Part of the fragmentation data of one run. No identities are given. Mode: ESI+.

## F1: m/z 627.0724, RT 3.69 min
       mz    height
  84.0820        11
 101.0698         7
 110.0712         7
 129.1020        33
 240.0989        10
 542.0076        10
 623.0319        10
 624.0312       100
 625.0348        15
 627.0693         7

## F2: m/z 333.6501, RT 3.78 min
       mz    height
  96.0680         9
 109.0788         7
 124.0869         5
 152.0728         5
 153.0658        10
 168.0619       100
 170.0927        15
 196.0924        13
 224.1046         6
 323.1198         7

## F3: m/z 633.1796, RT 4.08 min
       mz    height
 129.1030         3
 153.0189         3
 303.0865        12
 304.0893         3
 325.0707         3
 331.1000        12
 377.0548         3
 476.1132         5
 483.1123         4
 633.1785       100

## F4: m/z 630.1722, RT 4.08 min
       mz    height
 129.1032        11
 153.0174        12
 303.0853       100
 304.0889        14
 325.0714        11
 331.0989        36
 359.0477         7
 377.0549        10
 476.1157        17
 483.1102        11

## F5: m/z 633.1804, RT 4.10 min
       mz    height
  84.0792         5
 110.0703         4
 129.1015        16
 141.1006         4
 227.1017         4
 303.0833         6
 331.1002        18
 483.1123         4
 631.1633        29
 633.1781       100

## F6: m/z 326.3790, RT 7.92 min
       mz    height
 186.2213        18
 326.3772       100

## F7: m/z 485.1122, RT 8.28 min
       mz    height
 299.0666         4
 485.1121       100

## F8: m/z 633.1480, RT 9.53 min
       mz    height
 223.0638         4
 225.0585         2
 285.0104         2
 287.0048         2
 299.0603         3
 355.0709         2
 356.0716         5
 357.0698         5
 358.0673         3
 633.1498       100

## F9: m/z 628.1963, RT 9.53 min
       mz    height
 223.0645        41
 225.0419        15
 285.0103        22
 299.0613        44
 355.0697       100
 356.0699        29
 357.0706        17
 359.0328        12
 371.1013        27
 429.0835        13

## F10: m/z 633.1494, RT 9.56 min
       mz    height
 223.0650         9
 301.0613         6
 633.1509       100

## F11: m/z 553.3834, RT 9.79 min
       mz    height
 550.6284         7
 553.3839       100

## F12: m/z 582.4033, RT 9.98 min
       mz    height
 582.4044       100

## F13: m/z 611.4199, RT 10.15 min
       mz    height
 184.8870         5
 284.8163         3
 611.4231       100

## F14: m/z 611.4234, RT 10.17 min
       mz    height
 184.8878         3
 284.8137         3
 611.4240       100

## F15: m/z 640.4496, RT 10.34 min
       mz    height
 140.0709         5
 162.9075         4
 203.0551         4
 284.8153         6
 640.4462       100

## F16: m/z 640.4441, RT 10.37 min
       mz    height
 162.9075         5
 284.8115         4
 640.4440       100

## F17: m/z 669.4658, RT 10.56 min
       mz    height
 284.8140        10
 285.8080         5
 669.4673       100

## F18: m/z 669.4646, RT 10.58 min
       mz    height
 284.8116        10
 669.4659       100

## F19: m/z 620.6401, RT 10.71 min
       mz    height
 331.9537         9
 393.9721        19
 413.9757        10
 415.9728        15
 455.9902        18
 475.9904        17
 477.9903        43
 540.0067       100
 541.0085        12
 558.0164        40

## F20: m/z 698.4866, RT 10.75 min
       mz    height
 190.8996        21
 191.9046         6
 365.1031         4
 698.4865       100

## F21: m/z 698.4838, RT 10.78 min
       mz    height
 190.9033        13
 191.9027         4
 698.4864       100

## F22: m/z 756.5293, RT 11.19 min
       mz    height
 531.4782         5
 756.5276       100

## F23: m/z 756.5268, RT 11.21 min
       mz    height
 755.5139         6
 755.8371         8
 756.5288       100

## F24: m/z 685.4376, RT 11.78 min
       mz    height
 158.9650         1
 685.4364       100

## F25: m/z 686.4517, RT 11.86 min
       mz    height
 135.0030         3
 158.9642         4
 226.9528         4
 423.2686         4
 671.1064         6
 671.4546         6
 686.4520       100

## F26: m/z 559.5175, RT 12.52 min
       mz    height
 559.5181       100

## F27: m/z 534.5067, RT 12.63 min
       mz    height
 126.0371         5
 226.9478         5
 282.2824        10
 324.2717         7
 534.5093       100

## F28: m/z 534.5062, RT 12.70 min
       mz    height
 126.0405         7
 282.2794        12
 531.4815         6
 534.5079       100

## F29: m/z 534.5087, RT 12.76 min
       mz    height
 126.0363         4
 282.2822         5
 531.3894         6
 532.3936         4
 534.5085       100

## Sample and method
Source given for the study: food metagenome
Instrument: maXis
Material: Turkey_light_meat_cooked_NS_as_to_skin_eaten
Setting: solid material, frozen
Method: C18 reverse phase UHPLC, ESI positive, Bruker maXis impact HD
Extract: ethanol-water (19:1)
Food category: food_source_complex
Dataset: GFOP - Food - Beverage - Data set 1
